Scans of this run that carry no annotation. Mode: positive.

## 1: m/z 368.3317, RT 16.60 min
<masses>285.299 368.331</masses>
<heights>54 10000</heights>

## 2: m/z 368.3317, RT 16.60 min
<masses>145.102 173.168 186.149 199.176 200.075 213.183 227.259 241.267 272.304 284.309 285.316 297.207 298.323 311.366 333.266 349.200 350.269 351.331</masses>
<heights>3577 3750 1813 2871 4297 9004 2206 2976 2296 4792 7729 2310 2776 3997 2620 3110 10000 3313</heights>

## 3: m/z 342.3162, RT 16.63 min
<masses>341.212 341.304 341.358 342.130 342.223 342.252 342.285 342.316</masses>
<heights>125 2018 344 120 1031 92 69 10000</heights>

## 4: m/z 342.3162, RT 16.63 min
<masses>81.053 159.043 173.203 201.201 229.275 242.188 243.206 244.190 246.254 258.267 267.303 282.286 286.196 297.324 299.261 300.295 314.262 324.397</masses>
<heights>5386 3489 6992 3684 3994 6572 3401 8809 6128 6436 3145 4192 4187 3711 6567 9053 10000 7173</heights>

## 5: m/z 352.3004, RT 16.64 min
<masses>145.074 171.138 185.196 214.121 220.190 225.160 241.245 253.279 264.279 267.003 270.332 281.163 295.323 310.202 318.315 324.282 333.248 337.291</masses>
<heights>3604 3918 4973 2539 3235 2443 3186 3352 2812 5190 5913 2939 5210 4741 2441 10000 4160 6792</heights>

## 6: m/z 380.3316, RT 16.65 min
<masses>379.232 379.320 380.242 380.294 380.332</masses>
<heights>82 2080 491 102 10000</heights>

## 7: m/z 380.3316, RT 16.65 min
<masses>159.119 211.169 215.225 225.264 239.251 253.241 255.244 267.247 268.281 281.235 284.215 295.238 297.268 298.362 323.352 337.403 361.381 362.351</masses>
<heights>1852 2358 1215 1555 2343 1553 988 3098 1015 1442 884 1289 10000 3513 3081 2134 3040 2106</heights>

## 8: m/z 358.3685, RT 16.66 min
<masses>357.247 357.360 358.255 358.369 358.434</masses>
<heights>230 3757 1636 10000 52</heights>

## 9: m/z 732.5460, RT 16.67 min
<masses>184.004 185.032 186.003</masses>
<heights>10000 3193 1082</heights>

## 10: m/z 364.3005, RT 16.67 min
<masses>363.205 363.289 364.115 364.215 364.300 364.369 364.382</masses>
<heights>61 1628 57 350 10000 85 60</heights>

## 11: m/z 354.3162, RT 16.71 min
<masses>97.136 103.129 132.018 172.205 174.193 175.187 199.130 226.264 256.211 280.352 298.261 310.247 311.303 317.809 319.397 326.385 335.308 336.407</masses>
<heights>598 911 512 1086 455 541 1486 1102 814 1050 482 557 974 3276 2333 1060 919 10000</heights>

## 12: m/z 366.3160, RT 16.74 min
<masses>284.296 366.316</masses>
<heights>156 10000</heights>

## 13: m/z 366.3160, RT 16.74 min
<masses>167.987 202.161 213.192 228.131 254.253 267.195 270.290 281.313 283.153 284.355 295.243 309.231 310.321 324.380 331.368 347.285 349.427 355.223</masses>
<heights>518 403 475 484 1260 556 1412 770 1149 10000 1168 1125 955 702 2507 489 6055 529</heights>

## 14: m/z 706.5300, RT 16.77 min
<masses>184.074 185.077 186.078</masses>
<heights>10000 2524 1171</heights>

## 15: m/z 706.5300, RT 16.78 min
<masses>184.064 185.056 186.069 688.598</masses>
<heights>10000 3120 1344 437</heights>

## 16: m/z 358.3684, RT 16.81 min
<masses>357.248 357.361 358.218 358.255 358.369</masses>
<heights>247 3813 51 1539 10000</heights>

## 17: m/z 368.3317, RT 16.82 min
<masses>367.234 367.320 367.376 368.241 368.298 368.331 368.419</masses>
<heights>145 3496 104 891 153 10000 426</heights>

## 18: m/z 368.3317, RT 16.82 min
<masses>159.148 171.221 213.251 227.220 241.219 255.195 258.298 269.267 270.212 271.237 306.319 309.212 311.283 312.233 326.302 349.291 350.375 351.321</masses>
<heights>1956 2761 3245 5596 3162 3257 2634 2322 2422 1881 1758 2119 2020 2898 3066 1877 10000 2908</heights>

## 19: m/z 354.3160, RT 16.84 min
<masses>95.116 103.054 171.115 173.152 175.088 222.165 256.286 265.110 281.283 295.339 311.362 312.337 319.363 336.410 337.329 339.253 345.198 348.268</masses>
<heights>980 1503 1501 2856 3167 861 3459 1048 978 907 971 4580 1293 10000 1674 1544 1090 1466</heights>

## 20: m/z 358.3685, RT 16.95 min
<masses>340.357 358.369</masses>
<heights>59 10000</heights>

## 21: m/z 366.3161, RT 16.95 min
<masses>284.032 284.295 366.316</masses>
<heights>67 165 10000</heights>

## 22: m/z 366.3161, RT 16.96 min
<masses>125.144 145.130 173.226 174.984 185.156 191.220 197.151 210.248 213.129 226.162 227.232 241.280 255.312 256.316 267.288 296.328 309.369 324.365</masses>
<heights>5151 3218 3445 4600 5293 2827 8716 5059 4419 3896 10000 4468 3892 3733 4080 5552 7305 5415</heights>

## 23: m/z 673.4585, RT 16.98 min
<masses>231.198 354.850 473.476 474.469 505.528 538.525 548.562 557.445 590.554 597.615 599.429 601.547 614.725 615.545 627.448 654.772 655.515 656.137</masses>
<heights>1396 1067 1125 1846 2078 1713 1090 2001 2583 1331 2517 1276 3003 6025 1440 10000 9668 2646</heights>

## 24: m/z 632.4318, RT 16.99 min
<masses>137.123 173.148 179.085 478.508 479.314</masses>
<heights>563 10000 2048 2673 6328</heights>

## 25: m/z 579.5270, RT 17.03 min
<masses>123.066 135.053 137.066 149.073 151.188 165.126 237.269 239.196 240.184 247.190 248.250 265.229 266.246 267.235 321.258 322.263 505.520 561.485</masses>
<heights>1533 1742 1364 1053 1206 998 1091 5200 4021 1802 2090 9565 10000 3157 1165 1853 1443 1069</heights>

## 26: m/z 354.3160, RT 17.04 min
<masses>98.062 128.016 134.982 137.080 141.085 158.034 171.991 246.169 256.238 272.194 283.328 308.024 309.345 312.365 326.711 336.384 340.941 343.380</masses>
<heights>829 721 1035 551 599 1056 1089 685 1493 891 534 739 1008 7427 1595 10000 474 469</heights>

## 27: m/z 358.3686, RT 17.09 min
<masses>340.357 358.370</masses>
<heights>63 10000</heights>

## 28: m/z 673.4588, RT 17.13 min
<masses>245.251 371.333 423.287 488.546 548.632 560.235 575.588 577.520 589.609 590.597 597.714 615.608 627.555 638.729 640.635 645.422 654.610 655.639</masses>
<heights>681 944 687 681 1005 718 948 968 1161 723 664 5586 1655 896 681 679 6245 10000</heights>

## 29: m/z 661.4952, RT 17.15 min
<masses>282.266 313.293 484.490 492.597 494.464 537.565 550.586 563.212 573.431 574.535 591.830 603.649 605.657 619.585 623.666 625.688 642.588 643.646</masses>
<heights>692 552 535 547 648 525 553 533 981 1093 652 912 556 975 714 685 2683 10000</heights>

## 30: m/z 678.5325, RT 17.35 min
<masses>184.077 291.241 396.346 617.398 620.503 659.673 660.655 661.460</masses>
<heights>3250 524 522 535 6953 2247 3789 10000</heights>

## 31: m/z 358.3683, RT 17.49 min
<masses>340.359 358.370</masses>
<heights>61 10000</heights>

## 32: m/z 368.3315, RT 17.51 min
<masses>367.235 367.320 367.377 367.384 368.243 368.296 368.332 368.388 368.417</masses>
<heights>116 2228 51 52 684 138 10000 54 215</heights>

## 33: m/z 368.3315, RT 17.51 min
<masses>97.078 172.133 173.124 185.051 199.166 227.253 241.186 242.099 255.200 256.207 270.213 283.290 297.248 311.308 312.280 337.282 350.241 352.297</masses>
<heights>3091 3870 5396 3555 4941 3220 2720 4231 3303 3721 7754 3882 5312 3999 3289 3779 10000 4170</heights>

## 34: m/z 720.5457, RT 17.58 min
<masses>184.074 185.077 186.078 720.545</masses>
<heights>10000 2598 1099 981</heights>

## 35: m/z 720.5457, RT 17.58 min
<masses>184.053 185.051 186.037</masses>
<heights>10000 3086 1013</heights>

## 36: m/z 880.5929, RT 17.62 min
<masses>585.671 590.672 596.423 597.636 606.401 610.802 615.458 681.635 740.789 752.728 793.642 798.552 816.796 820.618 821.477 822.686 862.024 862.715</masses>
<heights>420 432 526 544 497 402 795 477 1924 610 10000 437 582 1515 559 3582 561 2480</heights>

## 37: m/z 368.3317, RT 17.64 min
<masses>367.234 367.320 368.244 368.296 368.332 368.389 368.418</masses>
<heights>107 2083 651 104 10000 55 214</heights>

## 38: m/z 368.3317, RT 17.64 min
<masses>97.075 149.055 173.151 195.243 213.214 225.249 227.205 228.278 229.147 243.227 253.256 256.300 269.315 271.224 297.238 325.346 351.368 353.330</masses>
<heights>3306 2603 6301 3167 10000 2549 5249 2494 3439 2632 2387 2797 5161 3515 3493 4412 4596 6352</heights>

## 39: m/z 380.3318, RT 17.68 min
<masses>379.232 379.319 380.241 380.292 380.331</masses>
<heights>85 1919 493 171 10000</heights>

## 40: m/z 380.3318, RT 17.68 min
<masses>157.184 175.208 182.971 185.197 197.110 200.250 225.104 228.137 238.234 253.241 267.219 283.290 294.305 297.276 310.296 337.412 362.354 363.422</masses>
<heights>3464 2915 2856 4238 3284 2791 3474 3123 4062 5571 2810 3823 3809 5566 4253 6128 10000 2861</heights>

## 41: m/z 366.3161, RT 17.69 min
<masses>365.218 365.304 366.133 366.230 366.316 366.371 366.404</masses>
<heights>74 1267 52 359 10000 362 94</heights>

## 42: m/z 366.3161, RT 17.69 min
<masses>151.200 177.089 185.201 199.257 211.160 213.208 215.216 226.266 240.302 253.261 267.332 295.303 320.175 322.732 331.368 338.381 348.178 349.330</masses>
<heights>3362 4668 5166 3213 5337 7329 4297 5171 4094 5566 7979 10000 3577 2756 6172 8936 7959 8188</heights>

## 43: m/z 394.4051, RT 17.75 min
<masses>312.327 394.405</masses>
<heights>947 10000</heights>

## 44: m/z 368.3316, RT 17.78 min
<masses>367.233 367.320 368.243 368.331 368.389 368.424</masses>
<heights>101 2042 562 10000 2194 216</heights>

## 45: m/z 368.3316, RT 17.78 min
<masses>97.091 131.115 135.109 149.161 185.036 187.191 201.208 212.168 228.240 251.248 285.313 294.326 297.340 298.344 310.343 325.315 332.309 350.426</masses>
<heights>4713 1656 2339 2145 2578 2588 1629 2810 2129 2241 10000 3474 2625 2088 1799 5079 2283 9491</heights>

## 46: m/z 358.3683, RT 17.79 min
<masses>340.357 358.371</masses>
<heights>54 10000</heights>

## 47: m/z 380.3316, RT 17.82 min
<masses>379.231 379.320 380.241 380.332 380.417</masses>
<heights>57 1853 423 10000 72</heights>

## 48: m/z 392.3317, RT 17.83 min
<masses>391.234 391.320 392.245 392.293 392.332 392.395</masses>
<heights>64 2104 416 122 10000 71</heights>

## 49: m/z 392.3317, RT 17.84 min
<masses>149.089 150.055 168.189 228.212 238.154 252.234 253.079 266.270 268.305 278.306 280.234 293.185 294.345 322.321 336.358 350.428 374.255 375.262</masses>
<heights>4002 5998 2139 2250 3199 3352 2118 4613 2928 3289 7117 3523 2978 2633 5621 4895 10000 2277</heights>

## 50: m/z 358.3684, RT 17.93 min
<masses>340.358 358.371</masses>
<heights>60 10000</heights>

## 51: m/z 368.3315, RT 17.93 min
<masses>367.231 367.320 367.359 368.241 368.300 368.331 368.415</masses>
<heights>86 1794 467 497 125 10000 255</heights>

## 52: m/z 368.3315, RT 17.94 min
<masses>123.133 149.153 171.162 173.095 199.189 210.066 242.135 244.195 255.236 269.267 285.321 293.320 297.292 312.365 336.197 350.357 351.657 361.172</masses>
<heights>1820 2076 1893 2502 1765 1934 1553 1553 1674 2391 2722 10000 1600 3008 2054 3196 1628 1500</heights>

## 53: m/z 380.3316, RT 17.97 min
<masses>379.231 379.319 380.241 380.297 380.332 380.417</masses>
<heights>73 1681 398 79 10000 62</heights>

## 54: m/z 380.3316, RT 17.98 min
<masses>123.167 138.099 211.178 212.247 239.290 242.244 253.299 256.323 281.311 298.338 308.334 309.346 311.386 323.380 338.403 352.294 361.384 363.722</masses>
<heights>2324 2303 2559 3384 2783 2106 3860 2681 3853 5542 4824 8589 3364 10000 4849 3074 3367 2434</heights>

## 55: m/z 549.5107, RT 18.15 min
<masses>95.086 97.102 109.102 121.101 123.117 137.133 171.961 182.886 205.125 233.853 323.027 328.701 377.003 380.960 382.349 383.263 471.837 531.450</masses>
<heights>8383 6834 10000 4855 6105 6913 3983 4511 4281 3853 3909 3845 4212 3983 7040 4561 4072 4141</heights>

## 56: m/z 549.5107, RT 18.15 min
<masses>219.256 259.306 380.364 382.451 437.439 461.565 462.494 475.373 489.498 491.416 493.552 503.541 507.612 521.522 530.565 531.472 532.500 549.513</masses>
<heights>967 712 1247 1991 793 1670 2217 743 1183 1138 800 1007 846 1302 1494 10000 2306 1466</heights>

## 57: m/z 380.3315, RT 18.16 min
<masses>379.232 379.320 380.243 380.295 380.332 380.405</masses>
<heights>72 1567 404 126 10000 63</heights>

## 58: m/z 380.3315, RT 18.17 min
<masses>187.097 197.156 213.185 225.230 227.279 228.270 240.145 255.280 268.274 269.286 278.335 281.238 283.229 309.344 338.418 361.352 362.392 366.177</masses>
<heights>4253 3313 3073 4727 6940 5848 3570 8877 4199 5456 3447 2751 4168 7702 7280 2880 10000 5384</heights>

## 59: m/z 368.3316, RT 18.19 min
<masses>284.295 285.299 368.332</masses>
<heights>125 403 10000</heights>

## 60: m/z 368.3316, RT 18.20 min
<masses>95.127 109.148 110.151 137.167 144.162 149.141 173.083 199.054 200.204 207.215 212.240 213.152 227.224 296.347 309.315 323.669 340.323 350.302</masses>
<heights>5442 4470 2385 1403 2773 1673 2588 6255 2671 1414 1569 2348 3826 2533 10000 1618 3294 5967</heights>

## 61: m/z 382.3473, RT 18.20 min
<masses>381.247 381.336 382.255 382.347 382.435</masses>
<heights>120 3245 810 10000 79</heights>

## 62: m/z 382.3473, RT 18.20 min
<masses>173.214 173.989 187.198 199.210 201.237 213.172 227.214 255.240 283.085 285.293 300.106 311.334 312.325 325.257 339.249 347.238 363.412 364.426</masses>
<heights>3727 2299 3457 6303 2371 5540 4938 3172 4234 4642 2364 3641 3269 6045 2952 4941 10000 5725</heights>

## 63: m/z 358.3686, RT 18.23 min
<masses>357.248 357.361 358.255 358.371</masses>
<heights>203 4294 1450 10000</heights>

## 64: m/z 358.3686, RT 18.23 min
<masses>189.174 222.175 230.291 231.119 247.306 248.288 262.166 265.231 276.204 284.205 288.302 301.313 302.316 312.301 316.349 322.730 326.285 343.157</masses>
<heights>2865 4921 1518 1771 3762 3803 7187 5887 3645 4360 8686 2247 10000 3043 1826 1891 2381 5327</heights>

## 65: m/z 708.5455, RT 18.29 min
<masses>184.074 185.077 186.078</masses>
<heights>10000 2729 1222</heights>

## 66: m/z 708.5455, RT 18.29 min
<masses>184.038 185.061 186.031</masses>
<heights>10000 2886 1293</heights>

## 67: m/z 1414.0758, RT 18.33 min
<masses>706.600 707.625 708.590 720.587 721.617 722.634 890.655 1355.178</masses>
<heights>6079 10000 5024 990 1398 909 591 432</heights>

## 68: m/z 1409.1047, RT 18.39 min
<masses>702.978 703.629 705.952 706.604 720.535 889.576</masses>
<heights>468 5532 644 7251 888 10000</heights>

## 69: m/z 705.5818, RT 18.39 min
<masses>184.073 185.077 186.078</masses>
<heights>10000 2639 1337</heights>

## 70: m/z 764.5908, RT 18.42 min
<masses>184.037 579.654 623.580 706.597 734.229 735.190 746.602</masses>
<heights>5566 1283 10000 5083 1488 456 3037</heights>

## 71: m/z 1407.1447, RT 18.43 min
<masses>686.697 703.618 704.648 885.548 886.680 887.687</masses>
<heights>449 10000 8804 529 5903 6260</heights>

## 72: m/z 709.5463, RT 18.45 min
<masses>184.074 185.077 186.078 187.082</masses>
<heights>10000 3984 2939 401</heights>

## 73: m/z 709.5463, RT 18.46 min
<masses>184.039 185.018 186.011 650.504</masses>
<heights>10000 4170 3647 1644</heights>

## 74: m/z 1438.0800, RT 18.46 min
<masses>704.580 705.640 706.555 720.548 732.523 733.708 734.642 746.588 915.551 916.649 917.749 1379.011</masses>
<heights>435 945 9263 1440 10000 695 624 1609 970 750 1198 625</heights>

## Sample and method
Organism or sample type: Homo sapiens
Instrument: LTQ Orbitrap Velos
Preparation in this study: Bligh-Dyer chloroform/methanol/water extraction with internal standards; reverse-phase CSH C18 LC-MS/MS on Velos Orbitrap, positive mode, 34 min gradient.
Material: cells
Time: 48 h
Strain: HEK293T
Treatment: viral protein NSP5 C145A mutant plasmid
Dataset: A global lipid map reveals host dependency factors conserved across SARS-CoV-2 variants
